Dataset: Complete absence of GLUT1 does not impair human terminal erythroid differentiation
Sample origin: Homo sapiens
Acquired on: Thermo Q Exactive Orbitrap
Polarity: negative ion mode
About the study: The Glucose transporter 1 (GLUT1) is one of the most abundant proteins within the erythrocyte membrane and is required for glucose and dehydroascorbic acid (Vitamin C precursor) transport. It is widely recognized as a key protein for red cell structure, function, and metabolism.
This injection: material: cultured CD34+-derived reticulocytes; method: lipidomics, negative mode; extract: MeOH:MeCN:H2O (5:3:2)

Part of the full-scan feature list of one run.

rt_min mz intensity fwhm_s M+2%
1.88 382.1308 3.6e4 3 -
1.88 183.0108 2.1e4 2 -
1.88 179.7464 1.9e4 3 -
1.88 382.3077 1.5e4 5 -
1.88 191.0819 1.2e4 16 -
1.88 513.6651 1.2e4 3 -
1.88 257.1550 1.0e5 3 -
1.88 317.2123 5.8e4 3 -
1.88 495.2155 2.1e4 5 -
1.88 365.2333 1.4e4 3 -
1.88 237.1494 9.1e3 4 -
1.88 214.1526 8.5e3 2 -
1.89 585.2866 2.1e4 2 -
1.90 146.0812 1.0e4 4 -
1.90 409.2599 1.0e4 3 -
1.90 501.1346 2.7e4 2 -
1.90 567.3331 2.3e4 2 -
1.91 291.1967 6.5e4 3 -
1.91 467.3014 3.3e4 2 -
1.91 663.2921 3.2e4 2 -
1.91 235.1702 3.0e4 2 -
1.91 267.1715 1.2e4 16 -
1.91 249.8919 9.5e3 5 -
1.92 305.1761 2.8e4 2 -
1.92 473.2011 1.9e4 3 -
1.92 331.1417 1.6e4 6 -
1.92 239.1650 1.3e4 15 -
1.92 192.1023 9.7e3 3 -
1.92 255.1602 9.1e3 4 -
1.92 1158.1679 8.9e3 3 -
1.92 481.3653 2.9e4 2 -
1.92 835.4288 1.9e4 3 -
1.92 225.1605 1.1e4 20 -
1.92 219.1135 1.1e4 7 -
1.92 142.0862 9.6e3 8 -
1.92 217.0135 7.7e3 3 -
1.93 314.0779 3.1e4 7 -
1.93 429.3008 2.9e4 2 -
1.93 298.0464 2.1e4 8 -
1.93 305.2118 1.4e4 3 -
1.93 237.9501 1.2e4 6 -
1.93 182.0928 1.0e4 8 -
1.94 315.0752 2.2e4 5 -
1.94 367.2130 1.6e4 2 -
1.94 299.0439 1.5e4 34 -
1.94 413.2907 1.3e4 3 -
1.94 218.9986 1.1e4 13 -
1.94 182.9495 1.0e4 10 -
1.94 160.8917 9.6e3 4 -
1.95 319.2279 1.2e5 2 -
1.95 321.1743 2.9e4 3 -
1.95 383.2806 1.3e4 5 -
1.95 197.0814 1.1e4 14 -
1.95 209.1178 9.4e3 2 -
1.95 323.1686 5.9e4 7 -
1.95 580.3280 2.9e4 3 -
1.95 251.2015 2.9e4 2 -
1.95 387.0611 2.6e4 2 -
1.95 754.4518 2.4e4 6 -
1.95 321.2434 1.7e4 3 -
1.95 394.1516 1.7e4 2 -
1.95 437.2908 1.3e4 2 -
1.95 437.2083 1.2e4 12 -
1.95 265.1809 1.1e4 4 -
1.95 895.1547 1.0e4 3 -
1.95 224.0316 9.1e3 4 -
1.95 201.0764 8.5e3 3 -
1.96 294.2155 4.4e4 2 -
1.96 526.6731 4.3e4 5 -
1.96 141.0909 2.1e4 62 -
1.96 182.0087 1.8e4 64 -
1.96 925.4626 1.6e4 2 -
1.96 251.1651 1.2e4 5 -
1.97 451.2702 6.6e4 3 -
1.98 291.1604 8.9e4 3 -
1.98 497.2912 6.6e4 2 -
1.98 352.2259 1.8e4 6 -
1.98 913.4257 1.6e4 2 -
1.98 237.9736 1.3e4 14 -
1.98 519.2963 9.9e4 4 -
1.98 279.1637 9.2e4 3 -
1.98 257.2122 3.8e4 7 -
1.98 594.3437 3.2e4 2 -
1.98 501.6651 2.7e4 4 -
1.98 248.1736 1.7e4 11 -
1.98 397.3322 1.4e4 3 -
2.00 506.3487 5.6e4 3 -
2.00 492.2197 2.6e4 3 -
2.00 222.9518 1.2e4 8 -
2.00 893.1559 1.2e4 7 -
2.01 701.3332 8.7e4 3 -
2.01 477.2137 4.0e4 6 -
2.01 413.2093 3.7e4 2 -
2.01 491.7129 1.7e4 2 -
2.01 244.1553 1.3e4 13 -
2.01 211.0972 1.1e4 19 -
2.01 393.1718 1.3e5 3 -
2.01 396.1460 1.1e5 3 -
2.01 162.0608 7.1e4 3 -
2.01 183.0109 5.8e4 3 -
